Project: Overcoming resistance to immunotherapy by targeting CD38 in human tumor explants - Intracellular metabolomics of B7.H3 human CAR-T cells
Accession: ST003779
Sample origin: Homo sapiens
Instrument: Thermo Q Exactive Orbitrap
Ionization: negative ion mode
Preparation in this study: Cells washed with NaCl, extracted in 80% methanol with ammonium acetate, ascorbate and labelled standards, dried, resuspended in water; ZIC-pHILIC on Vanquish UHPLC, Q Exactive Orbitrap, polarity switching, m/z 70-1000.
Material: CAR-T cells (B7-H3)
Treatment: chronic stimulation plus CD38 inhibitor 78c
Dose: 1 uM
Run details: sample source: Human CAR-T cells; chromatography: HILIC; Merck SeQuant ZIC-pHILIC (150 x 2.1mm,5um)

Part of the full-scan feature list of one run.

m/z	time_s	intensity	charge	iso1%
327.996	311	4.6e5	1	16
145.052	313	1.5e6	-	-
121.052	313	1.1e6	-	-
163.062	313	9.0e5	-	-
148.051	313	8.2e5	-	-
171.067	313	7.5e5	-	-
301.084	315	4.3e5	1	15
289.103	315	3.7e5	-	-
182.046	315	3.2e5	-	-
135.031	315	3.1e5	-	-
230.086	315	2.6e5	-	-
415.088	315	2.2e5	-	-
153.067	316	1.1e6	1	9
117.036	316	6.4e5	-	-
88.040	316	3.4e5	-	-
250.019	316	2.9e5	-	-
245.077	316	2.1e5	-	-
371.062	316	1.9e5	-	-
84.045	317	3.7e5	-	-
263.051	318	1.6e5	-	-
225.051	320	7.6e5	-	-
365.062	320	4.0e5	-	-
140.035	320	2.6e5	-	-
110.024	321	1.5e6	-	-
98.024	321	1.1e6	-	-
414.087	321	9.0e5	-	-
247.045	321	6.9e5	-	-
152.035	321	3.0e5	-	-
160.061	321	2.3e5	-	-
138.019	321	2.2e5	-	-
357.093	321	1.7e5	-	-
217.035	322	3.8e5	-	-
454.139	322	3.0e5	1	30
339.083	322	2.5e5	-	-
299.040	322	2.0e5	-	-
124.040	322	1.6e5	-	-
385.105	324	3.0e5	-	-
289.056	324	2.0e5	-	-
443.063	324	1.8e5	-	-
74.024	324	1.8e5	-	-
250.007	325	8.8e5	-	-
99.008	325	5.4e5	-	-
327.984	325	5.0e5	-	-
170.996	325	2.7e5	-	-
327.046	325	2.5e5	-	-
356.079	325	2.1e5	-	-
346.046	325	2.0e5	-	-
321.063	325	1.9e5	-	-
171.067	326	1.2e6	-	-
257.030	326	1.0e6	1	11
159.067	326	1.0e6	-	-
133.052	326	8.0e5	-	-
347.042	326	6.6e5	1	18
301.072	326	5.7e5	-	-
103.999	326	3.5e5	-	-
183.006	326	3.2e5	-	-
245.010	326	3.2e5	-	-
188.986	328	3.8e5	-	-
461.073	328	3.1e5	-	-
475.089	328	2.0e5	-	-
301.056	328	1.8e5	-	-
360.065	329	4.8e5	-	-
357.046	329	2.4e5	-	-
259.056	329	2.0e5	-	-
165.040	330	7.7e5	-	-
173.083	330	5.2e5	-	-
200.094	330	4.7e5	-	-
95.025	330	2.4e5	-	-
319.047	330	1.7e5	-	-
148.051	331	1.6e6	-	-
122.036	331	1.5e6	-	-
157.052	331	1.5e6	-	-
232.924	331	1.4e6	-	-
118.041	331	1.4e6	-	-
133.052	331	1.3e6	-	-
163.062	331	1.3e6	-	-
159.067	331	1.2e6	-	-
134.036	331	1.2e6	-	-
154.947	331	1.1e6	-	-
175.062	331	1.1e6	-	-
136.051	331	9.4e5	-	-
147.067	331	8.5e5	-	-
245.047	331	8.3e5	-	-
173.026	331	8.2e5	-	-
189.078	331	7.5e5	-	-
136.101	331	7.4e5	-	-
162.067	331	7.3e5	-	-
119.025	331	7.3e5	-	-
120.056	331	6.8e5	-	-
187.062	331	6.6e5	-	-
198.078	331	6.6e5	-	-
202.073	331	6.5e5	-	-
160.051	331	6.4e5	-	-
186.078	331	6.0e5	-	-
150.067	331	6.0e5	-	-
172.062	331	6.0e5	-	-
216.088	331	5.4e5	-	-
146.036	331	5.1e5	-	-
214.073	331	5.1e5	-	-
161.046	331	5.0e5	-	-
177.078	331	4.6e5	-	-
173.046	331	4.5e5	-	-
210.078	331	4.5e5	-	-
201.078	331	4.5e5	-	-
144.056	331	4.5e5	-	-
105.045	331	4.4e5	-	-
178.062	331	4.2e5	-	-
228.089	331	4.2e5	-	-
164.046	331	4.2e5	-	-
146.072	331	4.0e5	-	-
124.051	331	4.0e5	-	-
185.083	331	3.9e5	-	-
166.062	331	3.8e5	-	-
108.020	331	3.8e5	-	-
149.046	331	3.8e5	-	-
153.022	331	3.7e5	-	-
199.072	331	3.5e5	-	-
225.089	331	3.5e5	-	-
191.057	331	3.5e5	-	-
212.094	331	3.4e5	-	-
218.066	331	3.3e5	-	-
183.067	331	3.3e5	-	-
176.046	331	3.2e5	-	-
243.099	331	3.2e5	-	-
133.040	331	3.1e5	-	-
224.093	331	3.1e5	-	-
199.062	331	3.0e5	-	-
129.038	331	2.8e5	-	-
196.062	331	2.8e5	-	-
194.939	331	2.8e5	-	-
150.030	331	2.7e5	-	-
123.020	331	2.7e5	-	-
237.089	331	2.7e5	-	-
242.104	331	2.6e5	-	-
256.026	331	2.6e5	-	-
164.056	331	2.5e5	-	-
158.046	331	2.5e5	-	-
152.046	331	2.5e5	-	-
173.957	331	2.5e5	-	-
158.036	331	2.5e5	-	-
188.057	331	2.4e5	-	-
217.072	331	2.3e5	-	-
253.083	331	2.2e5	-	-
203.057	331	2.1e5	-	-
162.030	331	2.1e5	-	-
108.056	331	1.8e5	-	-
174.954	331	1.8e5	-	-
172.029	331	1.7e5	-	-
231.088	331	1.6e5	-	-
231.109	332	4.1e5	-	-
144.030	332	2.6e5	-	-
244.026	332	1.9e5	-	-
301.037	332	1.8e5	-	-
331.030	333	2.0e5	-	-
181.014	333	1.6e5	-	-
463.072	335	3.8e5	-	-
463.035	335	3.7e5	-	-
346.058	337	3.2e5	-	-
228.098	337	2.9e5	-	-
116.035	342	4.0e5	-	-
293.996	342	2.1e5	-	-
336.898	345	2.2e5	1	33
300.053	345	1.6e5	-	-
371.974	347	1.6e5	-	-
294.993	349	7.0e5	-	-
372.970	349	5.8e5	1	15
154.051	349	2.9e5	-	-
132.056	352	4.6e5	-	-
121.052	352	3.9e5	-	-
136.051	352	3.0e5	-	-
108.020	352	2.2e5	-	-
175.062	352	2.1e5	-	-
111.020	353	2.9e5	-	-
171.041	353	1.6e5	-	-
267.073	358	6.8e5	1	12
206.066	358	3.5e5	-	-
106.041	361	1.3e6	-	-
132.056	361	9.9e5	-	-
145.052	361	6.5e5	-	-
232.924	361	6.2e5	-	-
131.036	361	5.3e5	-	-
148.051	361	5.2e5	-	-
171.067	361	5.0e5	-	-
121.052	361	4.7e5	-	-
122.036	361	4.3e5	-	-
133.052	361	4.3e5	-	-
163.062	361	3.8e5	-	-
118.041	361	3.6e5	-	-
159.067	361	3.5e5	-	-
175.062	361	2.9e5	-	-
147.067	361	2.7e5	-	-
189.078	361	2.7e5	-	-
186.078	361	2.3e5	-	-
198.078	361	2.3e5	-	-
162.067	361	2.2e5	-	-
187.062	361	2.2e5	-	-
370.868	361	2.0e5	-	-
202.073	361	1.9e5	-	-
160.051	361	1.9e5	-	-
161.046	361	1.7e5	-	-
229.082	363	1.0e6	1	11
112.988	363	2.8e5	-	-
344.975	363	2.1e5	-	-
198.040	366	6.3e5	1	10
71.014	366	5.7e5	-	-
390.067	367	2.8e5	-	-
277.056	367	2.1e5	-	-
107.036	370	1.6e6	-	-
132.056	370	8.0e5	-	-
145.052	370	4.3e5	-	-
121.052	370	4.3e5	-	-
148.051	370	3.8e5	-	-
133.052	370	3.4e5	-	-
171.067	370	3.1e5	-	-
118.041	370	3.0e5	-	-
163.062	370	2.8e5	-	-
175.062	370	2.8e5	-	-
159.067	370	2.6e5	-	-
275.088	370	1.9e5	-	-
162.067	370	1.6e5	-	-
185.009	370	1.6e5	-	-
177.040	373	2.4e5	-	-
381.030	374	1.8e5	-	-
364.052	375	9.6e5	-	-
203.082	375	7.6e5	-	-
390.981	375	2.2e5	-	-
319.030	375	2.0e5	-	-
347.025	378	8.2e5	-	-
301.019	378	6.6e5	-	-
338.044	378	3.2e5	1	25
302.051	378	2.0e5	1	27
99.008	379	1.1e6	1	5
226.996	379	1.0e6	1	9
172.025	379	7.9e5	1	6
391.032	379	3.1e5	1	15
365.054	379	1.6e5	-	-
355.051	380	2.8e5	-	-
102.019	380	2.1e5	-	-
135.029	380	1.9e5	-	-
201.088	381	7.8e5	1	9
190.035	381	7.1e5	-	-
112.988	381	6.4e5	-	-
148.043	381	4.9e5	-	-
383.046	383	6.4e5	1	14
161.009	383	4.7e5	-	-
209.030	383	2.5e5	-	-
234.033	383	1.7e5	-	-
320.062	384	2.9e5	1	22
287.007	384	2.7e5	-	-
153.054	384	1.6e5	-	-
187.041	385	5.0e5	-	-
132.056	387	6.0e5	-	-
289.037	387	5.2e5	-	-
163.024	387	4.9e5	-	-
171.067	387	2.8e5	-	-
363.037	387	2.1e5	-	-
236.060	387	1.8e5	-	-
409.043	387	1.8e5	-	-
204.970	388	2.9e5	-	-
112.988	398	3.4e5	-	-
127.003	402	1.6e5	-	-
276.931	404	2.6e5	-	-
112.988	406	2.5e5	-	-
101.024	407	9.2e5	-	-
340.924	410	3.6e5	-	-
132.868	410	2.0e5	-	-
366.039	413	8.8e5	1	26
270.101	413	4.2e5	-	-
246.980	417	3.4e5	-	-
127.003	417	2.5e5	-	-
280.957	417	1.8e5	-	-
223.019	417	1.7e5	-	-
101.024	418	1.0e6	-	-
174.992	421	1.8e5	-	-
99.006	422	7.1e5	-	-
194.991	422	3.9e5	-	-
181.009	422	3.7e5	-	-
255.012	422	3.1e5	1	11
231.978	422	2.6e5	-	-
346.974	422	2.2e5	-	-
276.993	422	1.6e5	-	-
305.022	424	2.0e5	-	-
213.087	425	7.0e5	-	-
257.986	425	3.4e5	-	-
217.002	425	2.3e5	-	-
201.025	426	1.0e6	1	13
307.066	426	7.1e5	-	-
320.062	427	4.2e5	-	-
324.033	427	3.6e5	-	-
210.038	427	2.5e5	-	-
279.060	427	2.0e5	-	-
243.061	428	5.6e5	1	18
150.017	428	3.7e5	-	-
285.072	428	2.7e5	-	-
363.020	428	1.6e5	-	-
447.089	429	1.5e6	1	17
201.088	429	1.2e6	-	-
369.007	429	9.6e5	-	-
117.019	429	9.0e5	-	-
156.030	429	7.5e5	-	-
389.072	429	6.9e5	-	-
171.066	429	6.7e5	-	-
134.049	429	5.6e5	-	-
213.040	429	4.8e5	-	-
303.052	429	4.5e5	-	-
271.056	429	4.4e5	-	-
547.151	429	3.9e5	-	-
343.028	429	3.7e5	-	-
328.067	429	3.5e5	-	-
315.071	429	3.0e5	-	-
125.035	429	2.8e5	-	-
199.072	429	2.6e5	-	-
216.051	429	2.6e5	-	-
270.072	429	2.4e5	-	-
240.051	429	2.4e5	-	-
127.076	429	2.4e5	-	-
338.099	429	2.3e5	-	-
469.070	429	2.3e5	-	-
435.077	429	2.3e5	-	-
326.087	429	2.2e5	-	-
115.040	429	2.2e5	-	-
294.082	429	2.1e5	-	-
220.082	429	2.0e5	-	-
218.066	429	2.0e5	-	-
298.056	429	1.9e5	-	-
215.056	429	1.9e5	-	-
429.078	429	1.8e5	-	-
411.040	429	1.8e5	-	-
260.048	429	1.7e5	-	-
204.051	429	1.7e5	-	-
254.030	429	1.7e5	-	-
136.040	429	1.6e5	-	-
339.083	429	1.6e5	-	-
350.035	429	1.6e5	-	-
336.081	429	1.6e5	-	-
283.093	429	1.6e5	-	-
151.051	431	1.4e6	1	11
142.998	431	1.4e6	1	8
274.056	431	1.3e6	1	18
155.001	431	1.3e6	-	-
123.056	431	1.3e6	-	-
183.077	431	1.0e6	-	-
329.051	431	1.0e6	1	17
417.067	431	9.0e5	1	15
465.099	431	8.5e5	1	20
251.003	431	6.8e5	-	-
182.093	431	6.4e5	-	-
198.040	431	6.1e5	-	-
254.077	431	6.1e5	-	-
83.014	431	5.9e5	-	-
152.035	431	5.7e5	-	-
377.072	431	5.5e5	1	23
311.051	431	5.4e5	-	-
88.988	431	5.4e5	-	-
214.035	431	5.2e5	-	-
73.029	431	4.1e5	-	-
244.046	431	3.9e5	-	-
347.042	431	3.9e5	-	-
212.056	431	3.7e5	-	-
256.045	431	3.5e5	-	-
211.072	431	3.5e5	-	-
377.035	431	3.4e5	-	-
140.035	431	3.4e5	-	-
235.045	431	3.0e5	-	-
373.022	431	3.0e5	-	-
387.056	431	2.9e5	-	-
170.009	431	2.5e5	-	-
333.046	431	2.4e5	-	-
172.061	431	2.2e5	-	-
373.040	431	2.1e5	-	-
412.099	431	2.1e5	-	-
124.040	431	2.0e5	-	-
141.006	431	2.0e5	-	-
272.040	431	1.9e5	-	-
333.082	431	1.8e5	-	-
466.083	431	1.7e5	-	-
363.037	431	1.7e5	-	-
154.051	431	1.6e5	-	-
355.077	431	1.6e5	-	-
112.040	431	1.6e5	-	-
317.051	432	1.4e6	1	14
127.003	432	1.2e6	-	-
331.066	432	1.1e6	1	16
155.046	432	8.3e5	-	-
285.024	432	8.1e5	-	-
154.014	432	6.5e5	-	-
286.056	432	6.3e5	-	-
211.024	432	5.9e5	-	-
203.019	432	5.4e5	-	-
114.019	432	5.4e5	-	-
231.031	432	5.3e5	-	-
143.035	432	5.3e5	-	-
351.104	432	4.1e5	-	-
154.998	432	4.1e5	-	-
140.986	432	4.0e5	-	-
381.030	432	3.8e5	-	-
126.019	432	3.6e5	-	-
361.040	432	3.4e5	-	-
210.040	432	3.2e5	-	-
301.056	432	3.2e5	-	-
